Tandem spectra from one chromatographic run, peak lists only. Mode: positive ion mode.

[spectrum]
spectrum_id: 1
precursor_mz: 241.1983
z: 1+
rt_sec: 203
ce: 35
75.0259 : 758
93.0365 : 1000
115.0572 : 86
213.1670 : 82
225.0433 : 82
241.1985 : 460

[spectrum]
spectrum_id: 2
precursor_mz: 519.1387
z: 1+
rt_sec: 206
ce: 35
73.0467 : 128
91.0572 : 111
149.0449 : 323
167.0553 : 233
225.0433 : 65
239.0951 : 56
265.0202 : 38
281.0514 : 367
283.0304 : 77
299.0622 : 1000
344.9769 : 216
359.0291 : 113
415.0375 : 242
503.1087 : 56

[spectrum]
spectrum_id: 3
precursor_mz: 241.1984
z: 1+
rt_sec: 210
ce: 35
75.0259 : 747
93.0365 : 1000
115.0572 : 87
119.0522 : 36
213.1672 : 68
225.0434 : 79
241.1986 : 419

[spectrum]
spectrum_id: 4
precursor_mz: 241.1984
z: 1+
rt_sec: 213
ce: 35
75.0260 : 556
93.0365 : 1000
115.0573 : 83
213.1670 : 56
225.0433 : 59
241.1987 : 406

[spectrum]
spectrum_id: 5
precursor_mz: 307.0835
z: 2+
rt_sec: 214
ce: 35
76.0391 : 124
84.0443 : 874
130.0498 : 1000
131.0449 : 119
162.0220 : 140
177.0330 : 245
179.0487 : 156
231.0437 : 416
235.0210 : 176
243.0436 : 145
257.0769 : 108
275.5678 : 122
298.5704 : 112
355.0745 : 375

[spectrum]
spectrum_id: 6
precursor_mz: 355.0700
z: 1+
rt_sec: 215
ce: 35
73.0468 : 832
74.0464 : 155
74.0502 : 90
91.0574 : 831
92.0569 : 168
92.0607 : 91
268.0000 : 44
268.9788 : 136
269.9789 : 298
285.0102 : 434
286.0103 : 1000
304.0211 : 45

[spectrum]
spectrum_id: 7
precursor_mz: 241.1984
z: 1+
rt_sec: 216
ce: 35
75.0260 : 769
93.0365 : 1000
115.0572 : 94
213.1670 : 62
225.0434 : 71
241.1987 : 410

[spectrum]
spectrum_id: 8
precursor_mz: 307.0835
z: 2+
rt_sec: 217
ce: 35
76.0392 : 131
84.0443 : 941
130.0499 : 1000
131.0451 : 135
162.0219 : 145
177.0331 : 274
179.0488 : 164
185.0384 : 89
231.0438 : 438
235.0210 : 158
243.0438 : 139
257.0774 : 93
275.5681 : 114
355.0750 : 325

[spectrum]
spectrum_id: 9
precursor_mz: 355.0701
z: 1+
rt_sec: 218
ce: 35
73.0467 : 679
74.0462 : 116
74.0500 : 72
91.0572 : 935
92.0568 : 174
92.0605 : 121
267.9994 : 47
268.9785 : 150
269.9787 : 320
285.0099 : 393
286.0102 : 1000
304.0210 : 57

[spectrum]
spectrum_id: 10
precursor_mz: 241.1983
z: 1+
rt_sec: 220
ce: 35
75.0259 : 551
93.0365 : 1000
115.0572 : 82
213.1671 : 58
225.0434 : 46
241.1985 : 324

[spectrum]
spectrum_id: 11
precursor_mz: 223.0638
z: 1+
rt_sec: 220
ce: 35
73.0467 : 101
75.0259 : 55
81.0697 : 37
91.0573 : 100
93.0366 : 70
93.0544 : 34
95.0856 : 35
169.0350 : 31
191.0011 : 66
192.9980 : 34
207.0322 : 112
209.0118 : 1000
211.0089 : 656

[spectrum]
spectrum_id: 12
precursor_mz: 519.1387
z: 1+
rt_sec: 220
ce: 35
73.0466 : 133
91.0572 : 91
149.0449 : 351
167.0553 : 238
221.0848 : 61
225.0430 : 71
239.0951 : 55
281.0514 : 325
283.0307 : 119
299.0622 : 1000
344.9769 : 274
359.0291 : 106
415.0374 : 189
503.1084 : 69

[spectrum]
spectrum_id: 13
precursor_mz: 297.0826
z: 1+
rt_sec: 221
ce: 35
73.0467 : 275
91.0572 : 272
225.0432 : 260
227.0224 : 64
229.0016 : 49
265.0201 : 116
266.9995 : 852
281.0514 : 402
283.0308 : 1000
285.0102 : 36

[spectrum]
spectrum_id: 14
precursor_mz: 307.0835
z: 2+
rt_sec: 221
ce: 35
76.0392 : 160
84.0443 : 927
130.0497 : 1000
131.0451 : 116
162.0218 : 128
177.0330 : 283
179.0486 : 164
185.0380 : 102
231.0437 : 488
235.0209 : 198
243.0439 : 143
257.0772 : 98
275.5669 : 96
355.0743 : 307

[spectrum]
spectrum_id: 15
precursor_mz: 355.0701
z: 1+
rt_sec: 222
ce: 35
73.0468 : 658
74.0464 : 124
74.0502 : 77
75.0261 : 33
91.0574 : 968
92.0570 : 169
92.0607 : 116
267.9995 : 40
268.9788 : 152
269.9789 : 303
285.0102 : 381
286.0103 : 1000
304.0211 : 63

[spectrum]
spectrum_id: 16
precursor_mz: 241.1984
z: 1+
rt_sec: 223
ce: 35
59.0311 : 31
75.0259 : 815
93.0365 : 1000
115.0572 : 70
213.1670 : 64
225.0434 : 89
241.1986 : 452

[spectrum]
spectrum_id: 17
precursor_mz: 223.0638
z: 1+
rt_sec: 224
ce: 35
57.0698 : 33
73.0467 : 117
75.0260 : 44
91.0574 : 109
93.0367 : 44
95.0856 : 38
169.0350 : 31
191.0011 : 76
192.9980 : 39
207.0323 : 100
209.0119 : 1000
211.0090 : 698
214.9858 : 33

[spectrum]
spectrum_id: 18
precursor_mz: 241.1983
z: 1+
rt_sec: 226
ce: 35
75.0259 : 795
93.0365 : 1000
115.0573 : 94
119.0522 : 36
213.1671 : 86
225.0432 : 85
241.1987 : 461

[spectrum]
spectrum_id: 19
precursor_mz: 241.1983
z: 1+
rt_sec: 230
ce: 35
75.0260 : 695
93.0365 : 1000
115.0573 : 67
213.1671 : 64
225.0432 : 72
241.1986 : 401

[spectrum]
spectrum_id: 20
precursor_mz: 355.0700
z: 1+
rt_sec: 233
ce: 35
73.0466 : 667
74.0461 : 125
74.0499 : 81
91.0571 : 963
92.0567 : 177
92.0604 : 134
267.9993 : 41
268.9785 : 150
269.9788 : 339
285.0099 : 406
286.0102 : 1000
304.0211 : 56

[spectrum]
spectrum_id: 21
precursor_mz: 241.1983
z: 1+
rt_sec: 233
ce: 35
75.0259 : 763
93.0365 : 1000
115.0572 : 85
213.1670 : 62
225.0434 : 80
241.1987 : 404

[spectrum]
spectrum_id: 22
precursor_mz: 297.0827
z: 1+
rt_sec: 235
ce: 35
73.0467 : 314
91.0572 : 228
209.0118 : 40
223.0275 : 40
225.0431 : 260
227.0225 : 47
229.0016 : 52
248.9888 : 30
265.0202 : 218
266.9994 : 810
281.0514 : 1000
283.0308 : 804

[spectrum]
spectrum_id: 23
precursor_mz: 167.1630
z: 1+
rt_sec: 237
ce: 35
62.0952 : 75
65.0867 : 72
80.9449 : 203
110.1132 : 117
116.9661 : 301
121.1576 : 238
122.1609 : 1000
126.1366 : 75
127.1398 : 165
139.9821 : 113
150.0445 : 105
150.1562 : 111
151.1400 : 89
152.0240 : 148

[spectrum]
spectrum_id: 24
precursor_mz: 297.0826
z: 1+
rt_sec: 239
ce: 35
73.0467 : 270
91.0573 : 241
209.0122 : 33
225.0433 : 242
227.0224 : 46
229.0026 : 35
248.9889 : 39
265.0202 : 210
266.9995 : 724
281.0515 : 1000
283.0309 : 806
285.0116 : 34

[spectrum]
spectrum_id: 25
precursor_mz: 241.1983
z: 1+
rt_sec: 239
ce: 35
75.0259 : 703
93.0364 : 1000
115.0572 : 81
213.1673 : 62
241.1986 : 444

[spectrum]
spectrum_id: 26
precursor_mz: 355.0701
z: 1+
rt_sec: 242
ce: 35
61.0103 : 39
73.0465 : 937
74.0461 : 180
74.0499 : 120
91.0571 : 865
92.0567 : 195
92.0605 : 114
267.9989 : 32
268.9784 : 166
269.9785 : 351
285.0098 : 386
286.0101 : 1000
304.0225 : 35

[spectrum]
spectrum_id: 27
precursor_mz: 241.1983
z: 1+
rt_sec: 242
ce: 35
75.0260 : 571
93.0365 : 1000
115.0572 : 82
213.1671 : 50
241.1986 : 383

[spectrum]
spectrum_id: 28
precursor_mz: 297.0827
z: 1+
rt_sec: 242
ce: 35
73.0467 : 265
75.0259 : 33
91.0572 : 262
100.0936 : 31
135.0059 : 32
209.0113 : 44
225.0431 : 263
227.0220 : 46
229.0011 : 45
248.9854 : 31
265.0198 : 88
266.9993 : 818
281.0513 : 317
283.0306 : 1000

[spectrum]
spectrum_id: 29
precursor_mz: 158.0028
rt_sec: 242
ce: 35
60.9864 : 96
63.0020 : 35
69.0698 : 31
70.0650 : 33
78.9970 : 584
84.0444 : 46
87.0440 : 35
97.0075 : 1000
106.9919 : 871
111.9682 : 36
112.0756 : 82
125.0026 : 703

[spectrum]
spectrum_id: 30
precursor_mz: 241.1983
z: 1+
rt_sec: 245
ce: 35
75.0260 : 655
93.0365 : 1000
115.0572 : 69
213.1670 : 57
241.1987 : 367

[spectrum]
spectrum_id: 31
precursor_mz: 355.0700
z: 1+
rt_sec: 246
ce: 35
73.0466 : 825
74.0462 : 145
74.0501 : 98
91.0572 : 931
92.0568 : 145
92.0605 : 104
93.0367 : 40
266.9986 : 50
267.9980 : 38
268.9781 : 138
269.9783 : 358
285.0099 : 413
286.0100 : 1000

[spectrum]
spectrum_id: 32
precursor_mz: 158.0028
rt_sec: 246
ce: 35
60.9864 : 71
63.0020 : 39
70.0649 : 43
78.9969 : 562
84.0443 : 40
87.0442 : 36
95.0853 : 39
97.0075 : 1000
106.9919 : 874
112.0755 : 69
125.0025 : 612
140.0706 : 43

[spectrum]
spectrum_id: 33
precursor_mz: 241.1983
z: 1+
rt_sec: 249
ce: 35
75.0259 : 778
93.0365 : 1000
115.0572 : 83
213.1669 : 56
241.1986 : 399

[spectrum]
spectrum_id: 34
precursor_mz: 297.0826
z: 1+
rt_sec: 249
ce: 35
66.0616 : 39
73.0467 : 369
91.0572 : 337
216.0980 : 52
225.0430 : 342
227.0219 : 53
229.0014 : 58
249.1950 : 40
265.0200 : 327
266.9992 : 832
281.0513 : 1000
283.0306 : 962

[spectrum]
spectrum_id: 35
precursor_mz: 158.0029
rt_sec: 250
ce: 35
60.9863 : 95
63.0021 : 39
70.0650 : 45
78.9968 : 611
84.0443 : 34
87.0441 : 34
95.0854 : 47
97.0074 : 1000
106.9918 : 852
112.0755 : 91
125.0024 : 667
140.0703 : 38

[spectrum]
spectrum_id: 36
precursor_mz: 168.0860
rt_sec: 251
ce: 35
104.0575 : 38
105.0608 : 191
121.0841 : 154
122.0874 : 1000

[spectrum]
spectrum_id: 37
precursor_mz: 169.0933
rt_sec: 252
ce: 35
94.0731 : 37
104.0575 : 206
105.0609 : 52
106.0642 : 115
121.0842 : 1000
122.0875 : 195
123.0908 : 529

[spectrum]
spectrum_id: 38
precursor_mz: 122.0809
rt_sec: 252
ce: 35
78.0419 : 116
79.0452 : 61
79.0541 : 61
92.0575 : 68
93.0609 : 151
94.0732 : 67
95.0490 : 38
95.0765 : 107
96.0524 : 169
97.0557 : 116
104.0575 : 68
105.0609 : 1000
106.0481 : 40

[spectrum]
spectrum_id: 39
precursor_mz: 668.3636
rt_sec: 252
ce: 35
189.0998 : 136
197.9792 : 123
211.0538 : 1000
626.3222 : 135

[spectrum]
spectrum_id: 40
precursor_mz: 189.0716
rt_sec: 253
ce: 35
55.0077 : 295
69.0435 : 297
70.0652 : 311
72.0444 : 1000
73.0284 : 362
76.9147 : 356
93.0368 : 424
114.9710 : 337
116.0706 : 323
123.0282 : 296
139.8386 : 336
143.0818 : 384
156.0338 : 299
189.0716 : 892

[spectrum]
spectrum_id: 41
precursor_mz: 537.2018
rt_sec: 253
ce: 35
149.0448 : 42
167.0553 : 47
179.0574 : 204
205.0365 : 119
223.0472 : 422
241.0580 : 59
281.0516 : 46
282.0527 : 36
299.0620 : 137
300.0629 : 151
371.0922 : 42
371.1191 : 1000
416.0369 : 34
504.1084 : 71

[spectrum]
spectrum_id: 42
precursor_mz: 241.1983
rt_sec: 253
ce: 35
75.0260 : 830
93.0365 : 1000
115.0572 : 78
213.1669 : 62
241.1985 : 378

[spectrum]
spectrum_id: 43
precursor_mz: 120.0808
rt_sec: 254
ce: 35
77.0385 : 86
91.0542 : 137
92.0574 : 32
93.0698 : 86
95.0490 : 199
97.0075 : 50
103.0542 : 714
105.0447 : 58
120.0808 : 1000

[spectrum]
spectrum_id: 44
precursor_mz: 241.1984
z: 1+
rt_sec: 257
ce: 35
75.0261 : 813
93.0366 : 1000
115.0574 : 71
119.0524 : 37
213.1673 : 55
241.1989 : 384

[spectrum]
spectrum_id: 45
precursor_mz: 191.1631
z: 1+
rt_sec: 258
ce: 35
65.0867 : 33
80.9448 : 73
83.0602 : 165
84.0665 : 607
98.9555 : 35
105.9628 : 89
116.9661 : 145
135.8417 : 20
139.9821 : 105
149.0452 : 20
149.9528 : 46
167.9770 : 153
169.0350 : 25
191.1631 : 1000

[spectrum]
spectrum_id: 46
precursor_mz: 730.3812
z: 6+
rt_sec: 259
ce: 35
175.0900 : 175
240.1346 : 133
332.1278 : 127
673.1223 : 139
673.3706 : 129
680.3718 : 176
680.6217 : 162
727.8812 : 205
728.0460 : 144
730.3828 : 1000
830.9058 : 350
831.4088 : 289
855.4519 : 150
855.6494 : 139

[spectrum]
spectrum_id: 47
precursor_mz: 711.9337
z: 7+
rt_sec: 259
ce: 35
658.9490 : 235
659.1495 : 223
664.5485 : 250
664.7487 : 253
709.6521 : 217
709.7952 : 371
709.9385 : 235
711.9409 : 1000
813.0848 : 408
813.2521 : 393
813.4183 : 480
813.5859 : 282
830.9110 : 321
831.4110 : 269

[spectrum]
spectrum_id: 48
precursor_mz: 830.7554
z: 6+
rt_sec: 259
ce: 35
226.1193 : 34
240.1350 : 20
244.1301 : 18
773.6458 : 16
777.8997 : 16
778.1506 : 21
778.3956 : 19
823.4276 : 18
827.9251 : 26
828.0924 : 25
830.7619 : 1000
935.9791 : 20
936.4821 : 25
1005.4542 : 15

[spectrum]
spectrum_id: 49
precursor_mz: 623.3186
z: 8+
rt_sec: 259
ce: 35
620.9430 : 356
621.0681 : 364
621.1934 : 471
621.3187 : 548
623.3192 : 338
658.9474 : 177
664.5461 : 191
696.9283 : 284
697.0718 : 704
697.2147 : 940
697.3579 : 833
697.5008 : 1000
697.6436 : 249
697.7874 : 345

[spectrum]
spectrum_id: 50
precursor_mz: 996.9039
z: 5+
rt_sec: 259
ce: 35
226.1192 : 39
240.1348 : 21
244.1298 : 18
313.1881 : 13
975.6998 : 19
975.8998 : 14
993.1097 : 15
993.3079 : 23
993.5036 : 21
993.7054 : 16
996.9078 : 1000
1107.2412 : 13
1660.8036 : 15
1661.8097 : 13

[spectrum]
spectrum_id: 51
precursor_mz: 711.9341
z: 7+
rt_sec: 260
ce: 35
664.5483 : 526
664.7488 : 509
664.9497 : 435
709.6502 : 532
709.7936 : 500
709.9357 : 477
711.9380 : 529
813.0850 : 702
813.2521 : 822
813.4180 : 1000
813.5858 : 867
813.7525 : 599
830.9123 : 664
831.4114 : 699

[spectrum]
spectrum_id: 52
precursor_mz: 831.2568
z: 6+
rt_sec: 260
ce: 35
178.2790 : 56
178.2890 : 89
183.1490 : 33
226.1190 : 88
240.1346 : 46
313.1879 : 34
749.3853 : 40
777.8974 : 60
778.1471 : 46
823.4229 : 39
828.0892 : 49
831.2579 : 1000
935.9769 : 38
936.4764 : 44

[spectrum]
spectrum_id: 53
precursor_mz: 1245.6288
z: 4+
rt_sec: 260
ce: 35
178.2785 : 21
178.2908 : 21
226.1193 : 30
240.1352 : 15
244.1301 : 20
1229.6416 : 15
1229.8931 : 16
1241.1379 : 14
1241.3879 : 24
1245.6395 : 1000
1536.4607 : 14
1536.8004 : 18
1660.8201 : 19
1661.8209 : 18

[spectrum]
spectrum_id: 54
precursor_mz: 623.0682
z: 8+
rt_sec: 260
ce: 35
620.8167 : 294
620.9426 : 391
621.0674 : 290
621.1927 : 371
621.3182 : 531
621.4432 : 382
658.9468 : 304
696.9271 : 370
697.0707 : 913
697.2141 : 769
697.3572 : 862
697.5004 : 1000
697.6431 : 694
697.7862 : 240

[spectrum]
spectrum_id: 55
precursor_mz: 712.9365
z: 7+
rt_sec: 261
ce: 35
659.1478 : 520
659.3494 : 262
664.7456 : 302
664.9468 : 275
709.6478 : 345
709.9343 : 339
710.0751 : 440
712.9363 : 799
813.2476 : 379
813.4156 : 1000
813.5828 : 713
813.7504 : 358
830.9073 : 410
831.4067 : 420

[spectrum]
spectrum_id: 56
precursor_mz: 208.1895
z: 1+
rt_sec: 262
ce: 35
56.9648 : 51
71.0603 : 1000
84.9597 : 874
102.9703 : 135
110.1418 : 42
121.0842 : 192
125.9863 : 133
143.9971 : 71
156.9746 : 83
174.9852 : 98
184.9697 : 253

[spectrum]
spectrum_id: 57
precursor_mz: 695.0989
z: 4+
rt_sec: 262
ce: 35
173.1283 : 35
199.1805 : 117
368.1201 : 44
638.8076 : 40
658.3359 : 40
658.5868 : 41
658.8389 : 45
691.0973 : 30
691.3483 : 32
695.0992 : 1000
851.4070 : 58
851.7409 : 33
887.4277 : 37
986.4940 : 33

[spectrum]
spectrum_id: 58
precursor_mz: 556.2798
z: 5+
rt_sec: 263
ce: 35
178.2819 : 554
199.1807 : 252
552.8790 : 212
553.0786 : 232
556.2812 : 699
621.3474 : 757
621.8491 : 428
638.8079 : 238
662.7759 : 1000
663.2774 : 651
670.8831 : 718
671.3841 : 635
671.8854 : 232
719.3181 : 237

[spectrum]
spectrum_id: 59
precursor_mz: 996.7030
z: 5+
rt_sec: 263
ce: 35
226.1193 : 52
240.1348 : 28
244.1299 : 28
686.3505 : 29
956.4714 : 21
956.7121 : 35
975.8984 : 31
992.7251 : 47
993.1129 : 24
993.3035 : 30
993.5102 : 42
996.7099 : 1000
1100.5206 : 39
1194.5774 : 23

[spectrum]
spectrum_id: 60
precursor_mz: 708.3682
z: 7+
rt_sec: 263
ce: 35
226.1188 : 27
569.2573 : 34
708.3699 : 1000
774.0182 : 33
774.2196 : 42
788.2273 : 41
788.4268 : 56
788.6276 : 39
811.0445 : 29
811.2447 : 26
887.9646 : 70
888.4655 : 70
888.9673 : 45
902.3588 : 40

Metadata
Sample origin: Homo sapiens
Acquired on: Thermo Orbitrap Fusion Lumos Tribrid
Clinical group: leukemia
Method: reversed-phase positive mode
Material: pre-infusion CD19 CAR-T cells
This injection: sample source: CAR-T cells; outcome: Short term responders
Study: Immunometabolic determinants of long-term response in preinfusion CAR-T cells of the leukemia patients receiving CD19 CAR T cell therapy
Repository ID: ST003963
